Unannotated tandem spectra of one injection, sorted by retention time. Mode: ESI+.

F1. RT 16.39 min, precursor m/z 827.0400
428.4484 [80] 461.2444 [119] 501.5035 [68] 617.3907 [70] 677.2245 [120] 699.3378 [120] 702.3160 [73] 725.8839 [83] 739.1644 [98] 763.1981 [78] 765.1627 [110] 780.1992 [228] 781.0825 [111] 783.1707 [296] 790.2697 [401] 808.0734 [1000] 809.1783 [774] 809.8297 [271]

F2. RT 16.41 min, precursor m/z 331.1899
122.9782 [120] 149.1597 [24] 194.9073 [23] 205.0896 [29] 206.9863 [33] 221.1367 [28] 229.1830 [29] 239.0974 [47] 249.1665 [23] 257.0861 [28] 267.0965 [79] 271.2303 [40] 273.1078 [29] 275.0682 [35] 285.1261 [330] 295.1051 [104] 303.1374 [113] 313.1105 [1000]

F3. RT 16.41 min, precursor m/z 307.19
209.1921 [28] 225.0965 [27] 229.1517 [62] 233.2058 [32] 243.2342 [51] 245.1330 [67] 247.1658 [123] 248.1406 [27] 261.1051 [192] 263.0606 [35] 265.0545 [65] 269.1422 [30] 271.0813 [141] 275.0979 [42] 279.0967 [57] 288.1271 [70] 289.0934 [1000] 290.0691 [47]

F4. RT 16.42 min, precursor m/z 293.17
203.1330 [42] 205.0204 [62] 215.0926 [39] 217.1496 [45] 219.2024 [145] 220.1910 [77] 229.2187 [82] 231.1608 [40] 233.1413 [107] 237.1959 [44] 247.1649 [194] 249.2634 [81] 251.0431 [60] 257.1299 [190] 261.1393 [49] 265.1003 [204] 275.0625 [1000] 275.8383 [57]

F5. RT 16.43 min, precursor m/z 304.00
202.2007 [57] 203.1113 [50] 229.0772 [96] 241.1810 [96] 242.2577 [54] 243.0489 [170] 245.1292 [98] 257.2124 [188] 258.0961 [165] 259.0432 [84] 261.0057 [52] 267.1220 [118] 267.9144 [1000] 275.1129 [112] 276.0530 [55] 285.1363 [980] 286.0717 [534] 287.0761 [144]

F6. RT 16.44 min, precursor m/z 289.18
105.9619 [56] 145.0784 [23] 187.0599 [42] 189.1309 [32] 201.1470 [27] 211.0108 [33] 214.9899 [31] 225.1122 [50] 227.1098 [111] 229.0310 [105] 231.0311 [77] 233.0457 [56] 235.0932 [25] 242.9994 [171] 245.0715 [72] 253.1343 [105] 261.1774 [71] 271.0940 [1000]

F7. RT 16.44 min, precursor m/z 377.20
249.1455 [56] 250.0953 [25] 271.1531 [28] 299.1822 [29] 313.2473 [85] 315.3052 [29] 317.1075 [81] 323.2431 [30] 331.0624 [212] 332.1771 [60] 333.2407 [41] 335.2162 [57] 341.1881 [186] 345.0869 [29] 349.1056 [28] 358.2023 [173] 359.0293 [1000] 360.1315 [53]

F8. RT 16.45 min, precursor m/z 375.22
247.1716 [31] 248.1022 [32] 297.2409 [38] 311.2821 [56] 313.2386 [32] 314.2636 [21] 315.2281 [41] 317.3697 [32] 321.2586 [33] 328.2126 [31] 329.1516 [163] 330.1280 [28] 331.2057 [57] 339.1747 [113] 343.1541 [46] 347.1420 [47] 357.0888 [1000] 358.1186 [66]

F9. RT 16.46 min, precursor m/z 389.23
153.1802 [55] 166.1463 [63] 179.1006 [85] 180.0508 [130] 181.0613 [1000] 193.0180 [60] 203.0467 [28] 209.0616 [953] 259.1841 [44] 261.1653 [30] 325.2279 [41] 329.1752 [33] 331.0096 [65] 343.1684 [117] 345.2150 [66] 353.0286 [117] 371.1714 [596] 372.0695 [32]

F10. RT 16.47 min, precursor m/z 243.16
143.1032 [16] 165.0169 [26] 169.0283 [230] 173.1452 [30] 182.9118 [48] 184.0387 [21] 185.0321 [27] 187.1493 [42] 197.0036 [74] 199.1393 [106] 200.2231 [22] 201.2270 [56] 207.0224 [54] 211.0767 [26] 215.2675 [134] 225.0456 [1000] 226.1388 [38] 228.1944 [54]

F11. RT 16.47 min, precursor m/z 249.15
137.0211 [23] 147.0935 [17] 151.0298 [22] 161.0335 [26] 171.0810 [16] 175.0965 [53] 185.0783 [36] 187.0361 [24] 189.0661 [53] 191.1361 [17] 193.0690 [33] 203.0192 [128] 205.0989 [31] 207.0575 [44] 213.0562 [44] 221.0250 [57] 230.1589 [27] 230.9900 [1000]

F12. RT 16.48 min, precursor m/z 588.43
461.1665 [253] 499.2348 [96] 511.2374 [50] 520.1711 [49] 525.0531 [55] 526.3445 [75] 527.2619 [72] 531.1896 [67] 543.2239 [54] 544.2897 [107] 545.0909 [62] 551.4438 [55] 552.0720 [203] 553.1605 [362] 556.1887 [61] 569.8063 [667] 570.3131 [783] 571.1566 [1000]

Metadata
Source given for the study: Coral reef sea water
Instrument: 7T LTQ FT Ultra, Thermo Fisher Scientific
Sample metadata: treatment: off reef seawater; setting: near-shore hard bottom reef; method: reverse phase LC, positive ESI, FT-ICR; material: seawater dissolved organic matter extract
Data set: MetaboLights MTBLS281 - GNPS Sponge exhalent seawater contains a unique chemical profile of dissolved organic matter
